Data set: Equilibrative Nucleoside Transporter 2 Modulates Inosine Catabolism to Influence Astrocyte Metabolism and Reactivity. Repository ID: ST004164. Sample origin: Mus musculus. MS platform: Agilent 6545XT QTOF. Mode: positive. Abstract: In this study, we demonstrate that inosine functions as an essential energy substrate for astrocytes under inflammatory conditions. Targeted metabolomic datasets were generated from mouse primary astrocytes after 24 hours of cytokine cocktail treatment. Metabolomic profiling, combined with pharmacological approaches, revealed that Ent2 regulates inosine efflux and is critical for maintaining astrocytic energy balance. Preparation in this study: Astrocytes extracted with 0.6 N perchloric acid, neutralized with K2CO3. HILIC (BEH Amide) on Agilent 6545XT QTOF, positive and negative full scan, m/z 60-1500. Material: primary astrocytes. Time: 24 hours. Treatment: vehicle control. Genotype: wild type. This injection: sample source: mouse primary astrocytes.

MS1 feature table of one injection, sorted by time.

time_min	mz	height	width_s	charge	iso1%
10.93	55.054	3.5e2	6	-	-
10.94	107.086	2.9e2	4	-	-
10.96	156.961	5.1e2	103	-	-
10.96	138.951	4.5e2	15	-	-
10.96	116.071	2.9e2	8	-	-
10.96	152.070	2.4e2	8	-	-
10.97	447.343	2.8e2	10	-	-
11.02	123.055	2.5e2	4	-	-
11.02	84.045	2.6e2	4	-	-
11.04	110.096	2.4e2	4	-	-
11.06	108.044	3.1e2	4	-	-
11.07	251.982	2.9e2	4	-	-
11.08	109.064	3.8e2	9	-	-
11.08	96.080	2.9e2	4	-	-
11.10	153.091	3.8e2	11	-	-
11.10	122.096	2.9e2	6	-	-
11.11	128.070	3.1e2	4	-	-
11.17	137.096	3.5e2	5	-	-
11.17	111.080	4.1e2	4	-	-
11.17	121.064	3.6e2	3	-	-
11.17	107.086	2.8e2	13	-	-
11.18	152.070	3.8e2	5	-	-
11.19	79.054	3.5e2	14	-	-
11.20	202.105	2.9e2	8	-	-
11.21	128.070	3.6e2	3	-	-
11.21	184.073	2.7e2	2	-	-
11.28	85.084	3.0e2	4	-	-
11.28	391.283	2.8e2	2	-	-
11.29	83.050	2.7e2	4	-	-
11.31	320.873	2.9e2	8	-	-
11.32	109.064	3.9e2	4	-	-
11.33	129.101	2.9e2	2	-	-
11.34	96.080	3.3e2	12	-	-
11.34	165.054	3.3e2	4	-	-
11.35	399.346	5.7e2	139	-	-
11.36	79.054	2.8e2	4	-	-
11.36	116.071	2.8e2	6	-	-
11.37	413.264	4.6e2	145	-	-
11.37	137.096	3.3e2	12	-	-
11.38	153.091	3.9e2	16	-	-
11.38	438.099	3.8e2	52	-	-
11.38	55.054	2.8e2	2	-	-
11.39	425.361	5.3e2	22	-	-
11.39	183.101	3.6e2	10	-	-
11.39	123.055	3.0e2	5	-	-
11.40	85.084	4.2e2	3	-	-
11.40	129.101	2.8e2	3	-	-
11.41	391.283	3.1e2	2	-	-
11.41	166.085	3.0e2	4	-	-
11.41	418.101	2.6e2	5	-	-
11.42	205.034	3.0e2	9	-	-
11.44	463.317	2.9e2	10	-	-
11.45	128.070	3.5e2	6	-	-
11.45	203.222	2.8e2	5	-	-
11.46	111.080	4.6e2	3	-	-
11.47	84.045	3.9e2	24	-	-
11.47	105.953	3.3e2	3	-	-
11.51	447.343	5.8e2	29	-	-
11.51	320.873	3.7e2	16	-	-
11.52	449.358	4.5e2	34	-	-
11.52	85.085	3.4e2	6	-	-
11.52	125.095	2.9e2	3	-	-
11.52	418.100	3.1e2	3	-	-
11.53	124.077	3.4e2	8	-	-
11.54	235.060	3.2e2	9	-	-
11.55	119.087	3.3e2	13	-	-
11.59	200.094	5.4e2	31	-	-
11.59	183.101	3.4e2	12	-	-
11.60	195.137	3.2e2	13	-	-
11.62	79.054	3.5e2	12	-	-
11.62	107.086	3.4e2	7	-	-
11.62	96.080	2.8e2	7	-	-
11.63	202.105	3.8e2	20	-	-
11.63	152.070	3.0e2	3	-	-
11.64	91.054	4.9e2	176	-	-
11.64	124.076	4.3e2	8	-	-
11.66	304.898	6.5e2	84	-	-
11.66	136.062	3.0e2	8	-	-
11.66	267.119	2.3e2	4	-	-
11.67	55.054	3.9e2	4	-	-
11.67	85.065	3.3e2	5	-	-
11.69	84.045	2.7e2	6	-	-
11.70	680.477	4.6e2	19	-	-
11.72	115.123	4.3e2	37	-	-
11.72	137.097	4.3e2	11	-	-
11.72	122.096	3.6e2	31	-	-
11.73	663.451	4.1e2	16	-	-
11.74	128.070	2.5e2	3	-	-
11.76	320.872	3.5e2	38	-	-
11.77	436.112	4.7e2	120	-	-
11.77	79.054	3.7e2	6	-	-
11.78	125.071	4.8e2	19	-	-
11.80	183.101	3.9e2	5	-	-
11.80	129.101	3.3e2	15	-	-
11.81	136.062	2.8e2	5	-	-
11.82	112.095	3.9e2	10	-	-
11.82	391.283	3.7e2	17	-	-
11.82	152.070	3.3e2	13	-	-
11.83	153.138	3.4e2	8	-	-
11.84	137.096	3.9e2	10	-	-
11.84	141.091	3.4e2	5	-	-
11.84	84.045	3.1e2	5	-	-
11.85	119.086	3.6e2	27	-	-
11.86	109.076	5.6e2	213	-	-
11.86	157.169	3.9e2	10	-	-
11.86	128.070	3.0e2	5	-	-
11.86	124.076	3.2e2	5	-	-
11.88	619.180	4.0e2	79	-	-
11.90	111.080	5.1e2	5	-	-
11.91	111.044	3.1e2	14	-	-
11.91	155.107	3.7e2	7	-	-
11.91	212.094	2.7e2	4	-	-
11.93	109.064	4.9e2	15	-	-
11.93	153.138	3.0e2	4	-	-
11.95	758.218	4.6e2	19	-	-
11.96	759.219	3.7e2	15	-	-
11.96	123.117	2.9e2	3	-	-
11.98	359.123	3.3e2	15	-	-
12.00	152.070	3.3e2	14	-	-
12.01	79.054	3.7e2	8	-	-
12.01	83.050	3.8e2	12	-	-
12.03	157.169	3.5e2	9	-	-
12.03	84.045	3.0e2	8	-	-
12.05	123.116	2.8e2	4	-	-
12.06	393.286	2.9e2	10	-	-
12.06	115.123	3.2e2	7	-	-
12.09	136.062	4.4e2	11	-	-
12.11	237.194	3.7e2	23	-	-
12.11	137.096	4.2e2	6	-	-
12.11	78.984	3.6e2	6	-	-
12.11	200.094	3.3e2	7	-	-
12.15	55.054	3.9e2	12	-	-
12.16	132.076	2.7e2	4	-	-
12.16	329.157	2.7e2	6	-	-
12.16	438.099	3.0e2	12	-	-
12.20	216.225	3.1e2	7	-	-
12.21	151.112	2.4e2	4	-	-
12.23	82.914	3.9e2	40	-	-
12.23	79.054	3.1e2	16	-	-
12.23	83.050	3.0e2	4	-	-
12.24	122.096	4.0e2	30	-	-
12.25	211.133	2.7e2	9	-	-
12.27	250.986	5.0e2	130	-	-
12.27	225.131	3.5e2	14	-	-
12.28	425.361	4.0e2	66	-	-
12.29	111.080	6.8e2	8	-	-
12.30	124.076	5.0e2	11	-	-
12.31	125.096	3.8e2	6	-	-
12.31	155.107	4.0e2	33	-	-
12.34	112.076	3.8e2	6	-	-
12.35	153.138	3.2e2	6	-	-
12.36	111.044	3.4e2	6	-	-
12.36	128.070	3.1e2	4	-	-
12.37	81.913	4.6e2	63	-	-
12.37	55.054	3.5e2	4	-	-
12.37	179.105	3.5e2	6	-	-
12.40	112.095	3.2e2	5	-	-
12.41	165.090	3.2e2	15	-	-
12.41	438.098	2.9e2	3	-	-
12.41	149.096	2.6e2	5	-	-
12.41	139.050	6.7e2	160	-	-
12.41	193.121	3.4e2	20	-	-
12.41	123.054	2.6e2	5	-	-
12.42	619.179	3.6e2	18	-	-
12.42	157.169	2.8e2	7	-	-
12.43	95.086	7.9e2	120	-	-
12.43	153.138	2.9e2	5	-	-
12.44	137.097	4.8e2	34	-	-
12.44	320.873	3.2e2	13	-	-
12.45	157.086	3.5e2	16	-	-
12.45	132.076	2.8e2	5	-	-
12.46	113.060	7.8e2	116	-	-
12.47	109.064	6.7e2	22	-	-
12.48	136.062	4.8e2	88	-	-
12.48	228.225	3.0e2	12	-	-
12.49	345.129	3.6e2	8	-	-
12.49	55.054	3.4e2	6	-	-
12.50	107.086	4.8e2	108	-	-
12.51	169.085	6.4e2	113	-	-
12.51	203.222	3.0e2	6	-	-
12.51	288.288	2.9e2	9	-	-
12.51	449.358	3.8e2	79	-	-
12.51	179.106	3.2e2	8	-	-
12.55	125.096	4.3e2	5	-	-
12.56	112.095	3.6e2	3	-	-
12.56	83.050	3.3e2	9	-	-
12.57	113.045	3.4e2	9	-	-
12.57	153.138	2.9e2	6	-	-
12.58	85.065	4.4e2	55	-	-
12.58	83.085	3.0e2	6	-	-
12.59	329.156	3.7e2	17	-	-
12.60	79.054	3.8e2	26	-	-
12.61	139.075	5.8e2	100	-	-
12.62	122.096	4.6e2	10	-	-
12.64	202.105	5.4e2	43	-	-
12.64	123.055	3.1e2	16	-	-
12.65	391.283	4.2e2	116	-	-
12.65	157.086	3.4e2	9	-	-
12.66	111.044	4.0e2	26	-	-
12.66	267.158	2.9e2	3	-	-
